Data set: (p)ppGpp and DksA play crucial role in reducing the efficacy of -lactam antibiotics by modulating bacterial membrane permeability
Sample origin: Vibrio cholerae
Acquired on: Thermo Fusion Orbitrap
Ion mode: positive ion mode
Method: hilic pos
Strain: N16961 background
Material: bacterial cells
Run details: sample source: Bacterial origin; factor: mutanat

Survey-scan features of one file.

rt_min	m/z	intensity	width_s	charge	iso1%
9.48	344.7431	6.9e3	154	-	-
9.48	274.2459	6.4e3	247	-	-
9.48	378.6752	6.0e3	156	-	-
9.48	268.1041	5.6e3	145	-	-
9.48	272.8080	4.8e3	50	-	-
9.51	406.7435	7.0e3	181	-	-
9.51	306.7400	6.0e3	172	-	-
9.51	87.0442	4.8e3	19	-	-
9.54	421.3224	4.8e3	142	-	-
9.56	94.9297	4.1e4	117	-	-
9.56	298.8136	1.4e4	304	-	-
9.56	510.6767	5.8e3	39	-	-
9.62	374.7439	6.8e3	71	-	-
9.62	158.0965	5.9e3	94	-	-
9.62	108.0809	5.5e3	27	-	-
9.62	444.6524	4.9e3	57	-	-
9.62	618.6850	4.8e3	16	-	-
9.65	236.8315	6.4e3	128	-	-
9.65	492.7052	5.8e3	106	-	-
9.65	124.0244	5.1e3	83	-	-
9.65	592.6615	4.8e3	11	-	-
9.65	432.7023	4.7e3	82	-	-
9.68	226.8208	1.7e4	389	-	-
9.68	308.7666	1.6e4	369	-	-
9.71	276.2533	9.1e3	96	-	-
9.71	572.6771	6.1e3	275	-	-
9.71	191.1278	4.7e3	14	-	-
9.71	102.0551	4.6e3	11	-	-
9.71	436.7442	4.6e3	16	-	-
9.74	584.6094	4.7e3	39	-	-
9.77	263.2492	7.9e3	46	-	-
9.77	366.7307	7.1e3	129	-	-
9.77	101.0962	6.6e3	172	-	-
9.77	176.0932	5.0e3	113	-	-
9.80	228.8179	1.1e4	241	-	-
9.80	537.1658	7.0e3	128	-	-
9.80	388.7200	5.4e3	39	-	-
9.80	470.5792	4.6e3	48	-	-
9.80	204.2264	4.5e3	151	-	-
9.83	195.1226	8.8e3	16	-	-
9.89	188.1757	2.0e4	103	-	-
9.89	314.8449	5.1e3	103	-	-
9.92	74.0966	3.5e4	51	-	-
9.92	174.8960	2.0e4	256	-	-
9.92	195.1228	7.6e3	37	-	-
9.92	246.7897	4.8e3	9	-	-
9.92	218.8660	4.7e3	71	-	-
9.95	200.1839	5.0e3	89	-	-
9.98	332.8110	7.2e3	151	-	-
10.01	516.5877	4.7e3	46	-	-
10.04	75.0554	5.0e3	62	-	-
10.07	102.0551	5.1e3	44	-	-
10.10	212.8518	2.3e4	334	-	-
10.10	263.2489	6.1e3	9	-	-
10.13	290.8004	1.6e4	300	-	-
10.18	272.8081	4.9e3	44	-	-
10.21	216.8678	1.6e4	337	-	-
10.21	386.6939	6.7e3	160	-	-
10.21	392.7488	5.4e3	12	-	-
10.21	200.1726	4.7e3	78	-	-
10.30	372.7462	9.3e3	149	-	-
10.30	484.6529	6.5e3	92	-	-
10.33	276.2533	7.3e3	16	-	-
10.33	444.6523	5.0e3	60	-	-
10.33	554.7054	4.7e3	19	-	-
10.33	318.8164	4.7e3	21	-	-
10.36	103.0755	7.0e4	662	-	-
10.39	74.0966	3.6e4	311	-	-
10.39	530.6792	4.7e3	112	-	-
10.42	254.8365	4.6e3	35	-	-
10.48	362.7144	5.2e3	153	-	-
10.48	468.5819	5.0e3	46	-	-
10.51	668.5916	5.1e3	89	-	-
10.51	150.0267	4.8e3	46	-	-
10.54	410.7203	6.8e3	144	-	-
10.57	473.2648	7.3e3	78	-	-
10.57	84.0809	5.9e3	87	-	-
10.57	482.6556	5.5e3	140	-	-
10.57	544.6558	4.8e3	96	-	-
10.60	570.6796	7.3e3	62	-	-
10.60	324.7115	6.0e3	46	-	-
10.60	294.2914	5.1e3	23	-	-
10.63	309.2466	7.5e3	241	-	-
10.63	374.6860	7.2e3	82	-	-
10.63	420.6731	5.7e3	197	-	-
10.63	116.0529	4.9e3	124	-	-
10.63	380.6725	4.8e3	144	-	-
10.66	306.7744	1.2e4	281	-	-
10.66	104.0788	5.0e3	172	-	-
10.66	456.6317	4.5e3	14	-	-
10.66	320.3160	4.4e3	25	-	-
10.69	195.1229	1.2e4	14	-	-
10.69	140.1434	5.9e3	41	-	-
10.69	289.1412	5.3e3	25	-	-
10.69	227.1754	4.8e3	105	-	-
10.72	186.1601	1.0e4	162	-	-
10.72	263.2492	8.0e3	67	-	-
10.72	520.6293	4.6e3	25	-	-
10.75	144.1384	6.4e3	108	-	-
10.75	185.1537	6.3e3	73	-	-
